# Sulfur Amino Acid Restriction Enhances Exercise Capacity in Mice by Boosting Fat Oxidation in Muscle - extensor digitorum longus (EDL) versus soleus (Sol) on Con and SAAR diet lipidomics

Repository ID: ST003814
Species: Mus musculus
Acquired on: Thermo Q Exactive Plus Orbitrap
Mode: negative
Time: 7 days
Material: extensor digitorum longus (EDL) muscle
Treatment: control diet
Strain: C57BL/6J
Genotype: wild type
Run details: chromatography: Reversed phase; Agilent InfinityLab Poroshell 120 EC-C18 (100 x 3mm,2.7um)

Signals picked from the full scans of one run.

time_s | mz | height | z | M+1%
1204 | 283.192 | 1.8e5 | - | -
1204 | 451.290 | 1.4e5 | - | -
1204 | 437.276 | 1.4e5 | - | -
1204 | 489.271 | 1.2e5 | - | -
1204 | 565.378 | 1.1e5 | - | -
1204 | 375.203 | 1.1e5 | - | -
1204 | 445.208 | 1.1e5 | - | -
1204 | 401.218 | 1.1e5 | - | -
1204 | 387.167 | 1.0e5 | - | -
1204 | 325.202 | 1.0e5 | - | -
1204 | 255.101 | 1.0e5 | - | -
1205 | 962.596 | 2.9e5 | 1 | 51
1205 | 245.140 | 1.2e5 | - | -
1205 | 247.119 | 1.0e5 | - | -
1207 | 788.832 | 1.2e5 | - | -
1209 | 944.757 | 1.0e6 | 1 | 68
1209 | 801.843 | 1.6e5 | - | -
1209 | 606.628 | 1.5e5 | - | -
1209 | 818.592 | 9.9e4 | - | -
1211 | 849.865 | 1.3e5 | - | -
1212 | 943.752 | 5.9e5 | - | -
1212 | 905.739 | 1.7e5 | 1 | 83
1212 | 970.771 | 1.7e5 | 1 | 64
1215 | 867.722 | 6.7e5 | 1 | 55
1215 | 787.828 | 2.0e5 | - | -
1215 | 702.618 | 1.0e5 | - | -
1216 | 802.847 | 1.1e5 | - | -
1218 | 201.077 | 2.0e5 | - | -
1218 | 968.754 | 1.5e5 | - | -
1219 | 917.782 | 3.8e5 | 1 | 70
1219 | 619.641 | 2.3e5 | 1 | 44
1219 | 239.985 | 1.1e5 | - | -
1223 | 943.798 | 4.6e5 | 1 | 70
1229 | 969.761 | 1.3e5 | - | -
1230 | 990.628 | 2.0e5 | 1 | 73
1232 | 945.768 | 8.3e5 | - | -
1232 | 972.788 | 2.8e5 | 1 | 76
1232 | 485.271 | 1.2e5 | - | -
1232 | 788.523 | 1.1e5 | - | -
1233 | 633.656 | 4.8e5 | 1 | 46
1233 | 789.694 | 1.1e5 | - | -
1239 | 671.562 | 1.1e5 | - | -
1240 | 933.768 | 1.6e5 | 1 | 54
1241 | 758.973 | 1.3e5 | 1 | 57
1243 | 895.753 | 2.9e5 | 1 | 57
1246 | 341.223 | 1.0e5 | - | -
1248 | 921.769 | 7.3e5 | 1 | 73
1250 | 647.672 | 2.5e5 | 1 | 57
1251 | 947.785 | 3.6e5 | - | -
1253 | 948.788 | 4.6e5 | 1 | 58
